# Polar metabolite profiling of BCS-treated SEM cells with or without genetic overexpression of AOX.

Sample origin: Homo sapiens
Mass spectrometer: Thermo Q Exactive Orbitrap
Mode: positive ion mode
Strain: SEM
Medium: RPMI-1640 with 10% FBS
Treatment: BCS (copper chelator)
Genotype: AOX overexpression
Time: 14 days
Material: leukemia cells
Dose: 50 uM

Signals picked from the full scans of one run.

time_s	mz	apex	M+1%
732	141.091	4.6e4	-
732	621.187	4.6e4	-
734	297.055	1.1e5	-
734	621.437	8.0e4	-
734	439.937	8.0e4	-
734	292.981	7.7e4	-
734	372.033	6.3e4	-
734	375.051	5.3e4	-
734	710.643	5.1e4	-
734	176.994	4.6e4	-
734	698.965	4.6e4	-
734	152.056	4.0e4	-
735	706.075	1.8e5	-
735	256.029	9.0e4	-
735	286.052	3.8e4	-
737	215.016	4.9e5	6
737	710.214	3.1e5	-
737	250.987	1.5e5	-
737	236.997	8.0e4	-
737	435.977	6.0e4	-
737	264.071	5.2e4	-
737	824.090	4.6e4	-
737	230.989	4.3e4	-
738	710.071	3.3e5	-
738	341.001	8.2e4	-
738	621.563	6.9e4	-
738	455.022	6.1e4	-
740	709.927	3.4e5	-
740	234.076	2.1e5	-
740	993.499	1.8e5	-
740	993.900	1.5e5	-
740	709.641	1.2e5	-
740	994.101	1.0e5	-
740	828.751	9.2e4	-
740	827.749	8.6e4	-
740	259.938	7.9e4	-
740	464.938	6.3e4	-
740	384.965	6.0e4	-
740	823.254	4.2e4	222
740	362.983	4.1e4	-
